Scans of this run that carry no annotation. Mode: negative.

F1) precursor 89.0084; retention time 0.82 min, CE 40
71.0127 (999)
87.0077 (862)

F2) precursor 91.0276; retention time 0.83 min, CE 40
65.0133 (365)
91.0274 (999)

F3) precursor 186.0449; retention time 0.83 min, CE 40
71.0131 (39)
78.9580 (144)
88.0396 (34)
96.9685 (420)
114.0233 (246)
115.0197 (999)
128.0343 (664)
151.0244 (85)
186.0445 (415)

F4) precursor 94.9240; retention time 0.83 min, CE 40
78.9580 (999)
94.9241 (40)

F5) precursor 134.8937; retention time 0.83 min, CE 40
65.0134 (45)
92.0244 (999)
93.0287 (49)
134.8938 (153)

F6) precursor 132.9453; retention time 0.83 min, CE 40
65.0133 (46)
92.0243 (999)

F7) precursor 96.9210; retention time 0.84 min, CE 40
78.9580 (999)

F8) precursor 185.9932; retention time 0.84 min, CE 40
78.9581 (161)
88.0386 (34)
96.9686 (467)
114.0234 (262)
115.0197 (999)
128.0342 (795)
148.9672 (38)
151.0258 (110)
185.9898 (35)

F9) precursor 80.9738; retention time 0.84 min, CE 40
72.1051 (999)

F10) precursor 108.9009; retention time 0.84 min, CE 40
78.9574 (687)
81.9156 (319)
82.0284 (674)
108.9004 (999)

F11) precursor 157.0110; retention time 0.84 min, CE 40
78.9580 (324)
89.0233 (999)
96.9691 (639)
102.9872 (34)
125.8725 (69)
129.0041 (71)
130.9817 (35)
138.9143 (96)

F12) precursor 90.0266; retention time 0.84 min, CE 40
65.0134 (83)
72.0151 (31)
90.0267 (999)

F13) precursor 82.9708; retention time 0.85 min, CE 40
50.5131 (964)
51.6768 (892)
79.6327 (999)

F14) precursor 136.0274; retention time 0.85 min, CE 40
66.0170 (57)
78.9583 (176)
92.0243 (472)
93.0285 (999)
134.0182 (59)

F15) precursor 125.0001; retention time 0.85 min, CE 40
63.1234 (930)
74.5514 (991)
80.0680 (999)
117.7207 (952)

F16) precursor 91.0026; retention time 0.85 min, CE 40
51.0414 (210)
65.0137 (999)
74.0567 (246)
88.9174 (217)

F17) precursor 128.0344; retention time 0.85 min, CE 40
82.0285 (23)
88.0392 (75)
128.0343 (999)

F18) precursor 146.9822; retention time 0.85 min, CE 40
89.0233 (999)
92.9596 (41)
144.9526 (56)

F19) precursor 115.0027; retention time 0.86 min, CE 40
73.0284 (999)
97.9305 (30)
99.0073 (113)
99.9248 (629)

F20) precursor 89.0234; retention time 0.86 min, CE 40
71.0127 (24)
87.0077 (22)
89.0234 (999)

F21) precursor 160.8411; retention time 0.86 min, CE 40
73.0288 (16)
74.0234 (48)
80.0922 (23)
89.0231 (141)
104.0339 (36)
116.9274 (31)
160.8414 (999)

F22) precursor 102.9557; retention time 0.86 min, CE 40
57.0334 (320)
72.0073 (526)
74.0234 (999)

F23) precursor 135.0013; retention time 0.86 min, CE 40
65.0135 (46)
92.0244 (999)
93.0285 (50)

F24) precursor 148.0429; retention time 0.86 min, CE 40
57.0782 (84)
89.0234 (999)
90.0267 (105)
104.9594 (85)
120.9542 (170)

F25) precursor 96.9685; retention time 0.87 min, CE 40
78.9580 (999)
96.9693 (146)

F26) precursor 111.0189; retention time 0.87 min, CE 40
78.9577 (123)
80.0600 (65)
111.0190 (999)

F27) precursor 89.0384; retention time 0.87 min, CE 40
71.0128 (999)
87.0076 (753)

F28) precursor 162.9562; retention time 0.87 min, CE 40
72.0074 (64)
78.9578 (275)
89.0233 (999)
96.9692 (619)
99.8907 (38)
119.0494 (77)
128.0352 (240)
136.9317 (88)
147.0463 (111)

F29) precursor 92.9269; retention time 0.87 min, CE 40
65.0137 (30)
92.9270 (999)

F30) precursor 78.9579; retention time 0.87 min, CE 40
78.9179 (8)
78.9580 (999)
78.9801 (8)

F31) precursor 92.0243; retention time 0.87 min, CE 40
65.0135 (221)
75.1720 (36)
92.0243 (999)

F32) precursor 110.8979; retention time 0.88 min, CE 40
78.9582 (999)
110.8983 (975)

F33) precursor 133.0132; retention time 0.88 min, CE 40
65.0135 (44)
92.0244 (999)
133.0145 (35)

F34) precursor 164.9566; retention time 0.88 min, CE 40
78.9581 (411)
89.0231 (316)
92.9271 (105)
96.9692 (999)
136.9326 (68)
147.0445 (60)

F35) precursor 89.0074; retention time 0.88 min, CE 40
71.0128 (999)
87.0078 (725)

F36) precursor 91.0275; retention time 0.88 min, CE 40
65.0134 (700)
91.0280 (999)

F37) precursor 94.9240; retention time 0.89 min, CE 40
78.9580 (999)
94.9241 (39)

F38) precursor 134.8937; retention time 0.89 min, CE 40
65.0135 (47)
92.0243 (999)
93.0285 (44)
134.8940 (86)

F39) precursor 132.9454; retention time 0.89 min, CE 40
65.0135 (44)
92.0243 (999)

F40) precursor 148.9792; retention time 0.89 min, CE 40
89.0229 (36)
108.0193 (999)
126.0300 (37)

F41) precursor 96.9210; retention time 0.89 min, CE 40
78.9580 (999)

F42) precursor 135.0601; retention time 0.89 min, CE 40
65.0134 (47)
92.0244 (999)
93.0285 (43)

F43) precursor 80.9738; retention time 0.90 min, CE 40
68.7265 (999)

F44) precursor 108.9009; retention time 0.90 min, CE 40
60.9734 (285)
78.9583 (405)
82.0288 (999)
108.9010 (814)

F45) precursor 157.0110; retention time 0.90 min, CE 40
78.9580 (600)
89.0234 (999)
90.0253 (37)
96.9691 (995)
102.9878 (34)
125.8713 (74)
128.8991 (57)
129.0022 (88)
130.9821 (132)
134.0223 (37)
138.9146 (165)
157.0120 (50)

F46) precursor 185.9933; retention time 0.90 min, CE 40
78.9581 (93)
88.0395 (35)
96.9687 (182)
101.0709 (46)
114.0236 (70)
115.0197 (356)
128.0125 (46)
128.0343 (999)
151.0257 (157)
185.9916 (33)

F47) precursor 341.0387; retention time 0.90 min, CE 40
78.9579 (409)
89.0217 (63)
92.9268 (106)
96.9688 (999)
135.0306 (149)
151.0245 (101)
166.0479 (373)
168.0273 (167)
194.0439 (325)
238.0324 (259)
267.0710 (97)

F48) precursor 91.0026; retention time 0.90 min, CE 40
65.0135 (999)

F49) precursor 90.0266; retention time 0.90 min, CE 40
64.6130 (35)
65.0130 (107)
67.6717 (36)
90.0266 (999)

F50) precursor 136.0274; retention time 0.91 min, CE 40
78.9577 (283)
92.0243 (409)
93.0284 (999)
99.9256 (42)

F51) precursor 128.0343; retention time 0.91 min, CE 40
82.0286 (18)
88.0393 (147)
128.0343 (999)

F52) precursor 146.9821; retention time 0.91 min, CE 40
89.0232 (999)
92.9599 (48)
101.0625 (44)
104.9596 (48)
120.9538 (134)
144.9543 (83)

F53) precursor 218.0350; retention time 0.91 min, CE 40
78.9580 (999)
92.9264 (161)
127.8709 (127)
135.0305 (205)
146.0426 (121)
151.0250 (479)
160.0612 (153)
168.0426 (966)

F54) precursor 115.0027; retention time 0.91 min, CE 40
73.0284 (999)
99.0081 (129)
99.9248 (478)

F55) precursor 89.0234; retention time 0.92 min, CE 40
71.0127 (28)
87.0076 (23)
89.0234 (999)

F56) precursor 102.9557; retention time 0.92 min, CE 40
57.0336 (361)
72.0081 (663)
74.0237 (999)
91.8704 (260)

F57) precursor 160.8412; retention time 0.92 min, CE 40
73.0278 (30)
74.0235 (100)
89.0229 (124)
92.9269 (38)
104.0341 (66)
116.0336 (32)
134.0347 (31)
160.8413 (999)

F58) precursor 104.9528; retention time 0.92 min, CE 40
66.1275 (999)
76.8639 (886)
86.5138 (940)

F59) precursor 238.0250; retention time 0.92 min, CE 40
78.9581 (113)
96.9683 (44)
110.0234 (523)
119.0494 (142)
128.0351 (128)
163.0399 (189)
180.0659 (999)
181.0709 (59)
238.0260 (372)

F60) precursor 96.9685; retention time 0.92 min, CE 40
78.9579 (999)
96.9692 (151)

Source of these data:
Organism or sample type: Homo sapiens
Acquired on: Thermo Orbitrap Exploris 120
Material: whole blood
Method: negative ion mode, C18
Run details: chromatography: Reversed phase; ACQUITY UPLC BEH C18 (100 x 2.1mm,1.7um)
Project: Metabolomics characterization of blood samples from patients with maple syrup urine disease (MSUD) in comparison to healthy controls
